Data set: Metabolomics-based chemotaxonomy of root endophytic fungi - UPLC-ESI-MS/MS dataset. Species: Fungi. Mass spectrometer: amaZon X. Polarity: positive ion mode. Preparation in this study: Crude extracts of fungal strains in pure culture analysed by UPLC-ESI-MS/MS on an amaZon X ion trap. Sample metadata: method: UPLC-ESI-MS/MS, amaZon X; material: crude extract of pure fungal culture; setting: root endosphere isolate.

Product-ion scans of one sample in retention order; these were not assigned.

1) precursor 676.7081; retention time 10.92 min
218.012 13
232.010 7
236.038 5
336.047 100
337.051 20
350.054 48
351.028 9
354.038 9
368.029 6
449.089 19
450.088 6
463.120 33
464.145 7
477.094 3
549.195 47
550.196 12
551.266 3
563.237 100
564.215 19
565.188 5
656.368 7
657.375 4

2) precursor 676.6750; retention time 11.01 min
196.009 3
217.992 18
232.021 7
233.023 5
335.990 100
337.007 21
350.022 64
351.026 11
351.985 3
353.997 11
368.043 8
449.050 18
450.042 3
463.093 26
464.086 9
549.204 57
550.169 10
563.231 96
564.265 25
565.241 5
632.441 2
657.383 5

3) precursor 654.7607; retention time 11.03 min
185.836 4
196.046 83
197.084 9
199.980 8
210.046 100
211.045 13
214.040 51
215.017 4
228.069 17
229.036 4
314.016 11
328.049 5
427.042 17
428.110 5
441.074 29
444.976 5
459.026 6
527.159 29
528.132 16
541.216 33
542.242 11
626.407 11

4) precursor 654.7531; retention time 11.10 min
186.035 11
196.062 90
197.058 7
210.054 100
211.025 9
213.998 54
215.057 4
228.047 33
228.983 3
314.039 9
328.038 4
412.941 4
427.141 14
441.076 22
442.108 5
459.017 4
527.171 35
528.229 4
541.243 36
542.196 13
626.313 21
627.360 3

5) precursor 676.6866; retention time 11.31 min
217.992 15
218.984 4
232.079 8
233.077 3
236.092 4
336.030 87
336.989 17
338.025 3
350.038 54
351.051 12
354.004 11
368.050 7
449.054 12
463.105 29
464.098 4
465.129 2
549.209 46
550.200 10
563.222 100
564.233 18
565.222 3
656.365 4

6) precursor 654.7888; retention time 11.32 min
186.056 5
196.025 92
197.086 5
200.080 3
210.054 100
211.067 7
214.022 59
215.102 3
228.049 25
231.960 3
314.027 8
427.032 14
440.707 6
441.098 28
458.916 4
526.250 5
527.164 26
528.202 5
541.214 34
542.193 6
626.297 25
627.440 3

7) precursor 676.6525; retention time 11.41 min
218.000 12
232.069 11
236.041 4
336.002 89
337.062 13
338.034 2
350.015 51
351.030 8
351.997 2
353.988 10
354.945 2
368.045 6
449.056 11
450.103 5
463.076 26
464.121 6
549.199 40
550.239 9
563.213 100
564.254 25
565.301 5
657.444 2

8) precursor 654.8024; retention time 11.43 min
186.053 4
196.055 97
197.072 12
200.111 9
210.037 100
211.083 9
214.041 53
227.994 31
313.951 8
413.992 3
427.058 13
428.020 4
441.093 25
442.108 6
445.022 3
527.170 46
528.217 8
541.149 31
542.220 13
607.897 3
626.321 33
627.361 8

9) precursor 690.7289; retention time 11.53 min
218.008 9
232.037 16
233.070 3
250.025 5
336.044 60
337.013 8
350.029 92
351.025 14
352.027 3
354.058 6
368.022 10
463.090 32
464.089 6
477.148 18
477.976 3
563.203 100
564.185 20
565.230 6
576.280 2
577.224 54
578.239 14
671.307 2

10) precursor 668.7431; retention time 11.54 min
196.038 19
197.082 2
199.983 4
210.066 100
211.003 14
214.028 17
228.021 35
229.025 3
328.054 7
413.038 4
441.117 23
442.034 2
455.131 12
459.115 3
541.213 20
542.225 6
555.256 13
556.181 3
640.397 8
641.344 6
650.045 2
663.304 2

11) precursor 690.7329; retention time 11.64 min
218.016 4
232.019 15
250.041 4
336.019 40
337.042 7
350.015 100
351.050 18
352.039 2
354.047 7
368.006 9
368.990 2
463.077 19
464.113 7
477.121 13
478.125 3
563.221 91
564.223 19
565.238 3
577.243 36
578.231 10
579.230 3
671.292 3

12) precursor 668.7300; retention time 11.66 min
196.041 21
200.041 5
210.060 100
211.059 11
213.754 1
214.082 11
214.996 2
228.026 34
229.030 3
282.037 1
327.974 2
441.071 21
454.990 4
456.088 2
459.041 4
527.203 1
541.223 29
542.226 4
555.275 11
556.232 7
640.344 13
641.304 2

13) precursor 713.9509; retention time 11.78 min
195.989 2
210.098 21
211.077 2
214.025 2
215.040 1
228.078 5
441.122 2
442.173 2
455.142 2
459.036 2
541.246 5
542.125 2
542.276 1
555.231 1
640.411 4
668.372 100
669.313 31
696.434 3
707.323 1
708.340 2

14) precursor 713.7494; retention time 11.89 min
196.054 2
210.030 16
211.044 2
213.992 3
228.043 5
239.959 1
441.082 5
442.032 2
455.194 2
458.681 1
541.258 4
555.162 2
622.238 2
638.169 2
640.339 9
640.481 2
641.319 2
667.035 1
668.354 100
669.338 22
694.434 1
696.394 11

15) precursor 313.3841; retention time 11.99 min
103.086 37
109.021 84
113.991 14
117.104 14
120.963 7
123.038 81
124.090 13
125.084 11
135.077 19
137.032 63
139.052 10
145.897 18
149.014 9
150.932 10
165.093 14
198.991 23
238.908 30
240.053 14
257.142 100
258.135 21
276.024 14
296.235 30

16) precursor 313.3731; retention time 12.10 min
103.048 17
109.045 100
123.057 29
127.084 17
133.022 34
137.102 55
138.888 42
144.990 22
166.053 18
172.932 20
184.928 21
227.115 20
238.021 18
239.065 15
240.991 32
255.272 39
257.128 95
258.060 16
293.220 44
294.053 33
294.957 25
296.097 52

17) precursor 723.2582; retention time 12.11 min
306.130 4
313.152 100
319.094 4
335.121 4
392.199 3
409.045 3
555.287 5
555.802 3
556.330 3
580.549 3
628.228 5
629.244 3
646.366 3
672.400 4
673.419 24
674.489 9
675.526 3
702.620 20
703.483 11
704.520 5
705.584 12
720.539 4

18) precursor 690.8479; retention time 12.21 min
218.070 8
232.023 18
233.002 3
249.989 3
336.044 47
337.003 10
350.046 100
351.014 21
352.055 3
354.034 5
368.006 12
369.038 3
463.110 26
464.170 4
477.148 11
563.238 91
564.200 25
565.289 3
577.229 43
578.249 15
579.340 3
670.421 4

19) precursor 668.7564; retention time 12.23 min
196.061 23
197.059 2
200.133 6
210.032 100
211.077 13
214.011 15
215.003 2
228.044 33
228.980 3
314.046 3
328.031 3
441.083 15
455.113 16
456.121 4
540.323 3
541.219 29
542.211 7
555.246 18
556.212 5
640.292 14
641.349 4
650.461 3

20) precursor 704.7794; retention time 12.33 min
210.076 2
232.018 16
233.066 3
250.030 4
350.037 100
351.033 19
352.037 3
364.014 1
368.079 11
369.004 3
477.151 29
478.177 7
495.237 2
496.163 1
577.250 96
578.221 20
579.226 4
590.246 1
591.367 3
683.360 3
684.384 7
685.420 2

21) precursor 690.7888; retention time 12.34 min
210.091 6
218.031 6
232.059 20
250.014 6
336.042 51
336.999 8
350.050 100
351.056 14
353.963 6
368.049 12
463.081 26
464.069 5
477.192 11
563.235 87
564.223 21
565.269 3
577.242 51
578.188 11
646.306 4
671.395 5
682.382 26
683.338 5

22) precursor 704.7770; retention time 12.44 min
210.111 2
211.157 2
232.026 20
233.064 5
250.006 3
350.039 100
351.034 24
352.038 3
364.017 2
368.035 11
369.026 3
383.022 1
477.169 30
478.086 5
479.103 1
495.149 3
577.273 86
578.273 23
579.171 3
590.186 1
591.282 4
685.426 2

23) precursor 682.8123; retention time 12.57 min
200.037 4
200.933 2
210.046 100
211.029 11
224.108 2
228.018 39
229.052 2
297.063 1
328.000 5
329.020 3
454.708 2
455.127 25
455.977 4
456.179 2
555.190 34
556.264 12
636.365 1
654.061 2
654.335 10
655.217 2
664.389 1
666.772 2

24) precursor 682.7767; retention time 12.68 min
200.059 7
210.054 100
211.066 11
228.057 34
228.991 2
296.166 2
328.078 6
373.144 1
455.106 19
456.089 4
555.256 37
556.255 11
571.298 2
654.368 4
655.419 2
661.411 1
663.421 1
664.486 1
677.187 2
677.458 3
678.566 4
679.598 4

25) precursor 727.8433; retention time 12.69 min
210.098 25
211.083 2
228.032 8
228.996 1
426.655 1
455.147 5
456.033 2
472.414 2
473.097 1
555.208 7
556.242 2
654.342 2
681.656 2
682.347 100
683.353 23
708.585 1

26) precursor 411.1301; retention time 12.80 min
125.053 4
173.008 7
175.011 6
191.042 16
213.052 4
215.026 6
229.053 3
230.991 5
249.064 3
267.007 15
283.158 4
285.077 5
287.081 4
309.068 7
323.010 5
375.112 4
379.120 4
381.091 5
391.134 15
392.129 9
393.126 100
394.134 28

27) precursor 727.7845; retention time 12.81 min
210.045 24
211.009 3
228.021 10
327.991 1
375.112 3
376.167 4
455.013 3
555.250 7
556.290 3
654.347 4
655.204 2
680.421 1
681.419 1
681.855 2
682.365 100
683.384 38
701.009 1
703.473 1
707.279 2
707.601 2
708.589 2
709.403 2

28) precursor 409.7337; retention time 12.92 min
157.025 9
171.004 10
173.056 26
197.006 7
211.076 7
223.077 27
225.072 10
227.019 9
239.081 7
241.103 9
247.080 8
249.042 34
265.031 14
267.050 37
283.054 16
285.123 18
303.135 9
321.134 9
389.132 9
391.125 100
392.129 35
393.184 16

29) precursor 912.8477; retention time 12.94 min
483.074 14
484.042 7
501.106 12
679.269 11
697.282 16
744.341 8
769.434 5
770.384 5
823.431 12
824.453 7
839.447 8
840.508 6
841.421 100
842.430 45
851.541 6
852.530 5
867.529 6
868.473 10
869.493 40
870.467 22
894.445 24
895.489 12

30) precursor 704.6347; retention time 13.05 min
232.012 25
250.031 4
350.057 100
351.064 21
352.029 5
368.023 19
477.136 24
478.136 8
495.132 5
502.225 4
503.201 4
557.222 3
577.230 94
578.234 24
615.324 13
616.340 4
683.579 6
684.569 17
685.397 13
685.751 4
686.611 16
687.488 5

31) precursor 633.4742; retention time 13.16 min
297.204 7
299.086 3
319.108 9
376.101 5
377.067 5
378.249 6
409.071 3
414.227 4
477.107 3
499.089 11
505.262 4
595.254 4
597.383 5
601.236 100
602.270 37
603.200 9
613.438 11
614.063 5
614.498 11
615.464 14
616.504 8
631.471 14

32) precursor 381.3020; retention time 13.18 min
155.021 13
157.144 27
174.865 14
187.036 47
191.959 51
198.115 55
198.935 33
201.115 11
203.022 17
223.928 14
240.147 24
252.921 31
267.115 28
282.959 21
294.018 37
295.092 100
309.021 15
313.022 11
337.209 14
343.115 13
361.068 32
363.176 16

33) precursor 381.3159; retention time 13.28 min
172.053 25
173.006 15
183.092 24
202.053 21
208.053 17
215.053 14
222.897 16
223.991 14
279.991 22
282.241 25
295.087 47
299.142 15
304.146 14
312.209 14
327.272 16
337.070 18
345.022 15
346.303 21
352.272 17
361.115 46
362.179 100
363.083 58

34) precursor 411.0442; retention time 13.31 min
211.064 6
215.035 12
251.101 7
257.106 6
265.109 9
267.068 38
268.062 8
269.071 14
279.117 7
283.067 16
284.035 100
285.049 40
286.073 7
307.131 7
325.054 10
339.039 6
353.099 6
363.158 13
381.093 10
391.138 56
392.103 21
393.137 20

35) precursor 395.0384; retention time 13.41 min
199.068 7
237.017 10
241.129 12
251.050 31
252.130 8
253.087 15
267.081 10
268.063 23
269.082 62
271.128 9
293.105 45
294.136 11
297.053 9
307.064 26
311.097 98
312.103 14
325.050 16
335.110 12
375.173 11
376.067 9
377.158 100
378.123 21

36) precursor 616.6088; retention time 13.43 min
265.099 3
270.197 3
282.194 15
300.130 29
301.122 4
318.223 4
342.199 3
343.135 4
356.212 5
358.136 3
360.165 100
361.187 14
415.147 2
581.426 4
585.461 3
586.498 6
596.413 4
596.862 6
597.309 55
598.365 30
599.262 7
599.497 5

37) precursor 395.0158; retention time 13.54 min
173.047 21
199.010 16
213.024 21
238.985 19
251.133 22
267.067 25
268.009 52
269.063 68
270.057 24
279.047 17
293.068 45
305.169 19
307.038 20
309.048 16
311.096 100
325.103 29
335.196 20
337.159 23
351.153 19
375.134 61
376.227 37
377.127 91

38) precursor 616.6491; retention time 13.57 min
282.147 18
300.173 24
322.031 8
327.098 8
360.154 100
361.183 26
415.070 55
416.028 12
469.197 18
515.047 15
523.414 12
579.365 8
580.440 12
581.449 14
585.361 14
586.483 12
596.292 23
596.516 15
597.362 64
598.463 57
599.370 39
613.293 9

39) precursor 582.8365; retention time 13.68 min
226.170 9
286.125 1
296.224 2
312.138 3
504.480 11
505.462 6
506.503 1
522.482 100
523.516 39
524.534 4
546.260 1
564.542 54
565.554 18
566.455 2

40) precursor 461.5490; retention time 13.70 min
165.836 10
304.924 12
311.121 100
312.107 20
347.112 10
384.116 19
391.034 11
402.116 13
414.186 10
415.057 15
421.022 11
423.045 14
424.208 16
426.208 11
428.083 26
429.000 11
441.207 44
442.101 16
443.010 10
443.284 9
444.023 13
445.338 16

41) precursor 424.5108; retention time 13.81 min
128.087 1
146.095 1
153.985 1
296.201 11
297.261 2
338.241 2
350.183 12
351.244 3
352.249 2
360.284 6
361.272 2
378.273 3
388.261 2
389.200 1
396.235 7
405.161 1
406.220 100
407.212 28
408.186 2

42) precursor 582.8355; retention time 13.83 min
226.154 10
286.254 4
296.188 17
297.242 6
311.164 3
312.176 4
324.256 3
498.139 3
504.457 14
505.403 6
522.508 100
523.472 41
524.472 4
539.322 3
562.508 21
563.333 5
563.606 8
564.545 55
565.542 23
566.538 3
573.227 5
580.422 5

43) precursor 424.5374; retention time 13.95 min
238.996 2
239.963 2
296.240 8
332.228 2
338.253 2
350.219 11
351.161 3
352.132 3
360.223 9
378.290 2
379.125 3
388.214 3
389.193 3
394.167 2
396.253 6
397.256 3
404.179 3
404.346 3
405.152 8
406.211 100
407.201 31
408.010 4

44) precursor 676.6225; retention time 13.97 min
218.036 14
219.052 4
231.989 11
336.017 98
337.005 16
350.076 53
351.037 7
353.999 9
368.040 4
449.085 14
463.118 28
464.099 7
505.234 4
549.210 48
550.212 8
563.215 100
564.220 27
565.161 3
632.426 4
656.358 14
657.308 10
659.445 5

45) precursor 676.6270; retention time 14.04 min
218.011 15
232.046 13
233.045 3
283.125 3
336.011 100
336.997 14
350.021 46
351.053 9
354.054 8
368.083 4
449.060 13
463.088 26
464.107 5
481.119 3
513.094 6
549.212 49
550.195 9
563.235 100
564.239 19
603.390 3
656.427 8
657.411 9

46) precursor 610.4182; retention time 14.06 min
266.831 2
268.838 14
269.800 2
284.834 8
285.815 2
324.111 1
338.917 2
354.893 100
355.867 16
369.039 1
370.935 2
375.242 1
414.832 3
415.190 1
449.145 2
550.510 2
574.346 1
590.567 11
591.522 6
592.512 4
593.315 3

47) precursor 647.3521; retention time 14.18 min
257.048 10
262.997 14
303.047 19
379.127 12
418.969 42
436.929 7
460.041 8
463.133 28
489.236 12
504.287 10
505.165 9
513.229 74
514.283 31
519.111 12
520.152 13
535.269 11
537.272 7
583.554 8
627.324 19
628.350 17
630.155 7
645.426 100

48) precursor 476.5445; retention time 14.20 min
150.008 3
164.097 3
165.030 40
166.005 4
173.987 5
180.037 42
189.028 16
190.050 3
203.085 4
206.033 10
217.036 6
282.272 14
294.224 24
295.214 5
296.244 33
297.172 7
426.229 9
441.237 100
442.214 32
443.205 7
458.263 90
459.265 32

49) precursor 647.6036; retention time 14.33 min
235.033 10
239.044 7
319.147 8
333.057 8
349.098 17
367.099 28
462.184 32
463.171 15
464.257 7
476.198 10
477.312 7
481.103 7
515.256 11
517.239 8
582.464 13
611.428 19
627.388 31
628.180 9
628.502 21
629.442 100
630.425 37
645.391 62

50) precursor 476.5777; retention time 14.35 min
165.025 31
180.042 35
180.964 6
189.026 35
203.017 7
206.005 11
216.994 7
282.126 13
294.187 26
295.159 7
296.182 14
297.148 9
396.366 4
426.232 5
427.247 4
441.200 100
442.211 31
457.171 6
458.241 92
459.268 39
460.186 9
474.230 5

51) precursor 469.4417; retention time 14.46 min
199.055 11
212.055 25
230.134 14
283.041 100
284.041 13
310.968 11
327.074 12
329.054 11
344.241 23
354.919 20
360.991 13
406.134 16
407.120 17
408.427 33
409.095 11
436.142 37
448.102 13
449.211 36
450.204 56
450.983 55
451.199 37
452.225 23

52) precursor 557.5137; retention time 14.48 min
282.995 12
308.945 10
328.041 11
371.031 100
371.998 32
377.107 10
389.021 10
431.002 32
447.159 15
451.276 13
453.179 13
454.793 14
486.022 10
500.291 13
513.080 19
526.332 10
537.259 24
538.256 36
538.905 23
539.352 27
540.425 62
541.221 23

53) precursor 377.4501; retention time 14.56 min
129.016 10
131.108 7
142.040 11
149.145 8
155.057 9
157.050 60
158.073 9
159.031 100
160.068 12
169.012 7
171.048 92
172.077 15
183.046 12
185.038 19
197.048 47
199.032 7
208.956 10
211.035 12
237.045 7
251.058 20
253.042 39
254.065 8

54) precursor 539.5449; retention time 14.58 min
215.036 4
216.242 4
226.990 4
248.976 7
284.972 5
297.028 4
311.270 11
327.032 18
429.041 4
441.047 13
449.083 5
455.053 4
492.219 6
495.231 6
497.140 100
498.135 24
519.439 5
520.354 11
521.048 8
521.393 8
522.259 16
523.314 5

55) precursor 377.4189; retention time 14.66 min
129.010 9
142.062 10
155.047 9
157.050 81
159.080 92
160.092 12
171.052 100
172.069 11
183.070 16
185.061 19
195.025 12
197.037 41
199.075 17
208.999 11
211.055 19
223.021 11
249.019 17
249.993 9
251.056 56
252.072 17
253.058 37
293.074 32

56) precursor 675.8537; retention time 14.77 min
217.973 9
232.035 20
250.077 8
335.983 100
350.030 50
350.983 11
353.992 8
388.960 54
419.014 38
449.002 13
463.108 22
541.250 61
542.176 9
549.191 54
561.334 8
563.188 72
564.231 31
629.423 7
655.424 13
656.291 23
657.494 22
658.458 26

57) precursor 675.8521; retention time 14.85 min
218.047 14
232.010 10
336.019 100
337.026 17
350.021 53
351.073 9
354.023 10
367.994 6
388.997 7
419.006 13
449.109 18
463.120 19
464.077 7
541.258 16
542.275 7
549.167 33
550.236 8
563.208 73
564.249 12
655.396 40
656.354 23
657.381 13

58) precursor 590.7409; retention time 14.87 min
239.091 1
243.025 4
261.092 5
275.146 4
280.136 6
281.020 1
283.121 1
285.041 2
292.325 1
303.040 1
313.155 1
483.281 1
509.404 2
527.338 29
528.361 9
542.448 4
554.414 12
555.439 7
570.468 6
571.426 4
572.460 100
573.422 33

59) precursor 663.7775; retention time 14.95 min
439.095 1
495.163 33
496.190 16
551.254 87
551.827 1
552.225 36
607.338 100
608.300 32

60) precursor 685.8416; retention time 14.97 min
292.178 31
293.991 12
322.928 15
398.991 10
428.310 58
460.240 21
515.425 15
552.272 69
639.871 35
640.331 28
641.155 14
641.333 10
649.559 20
653.241 14
654.303 22
656.147 22
665.871 29
667.186 7
668.121 67
668.402 100
669.336 45
679.396 13
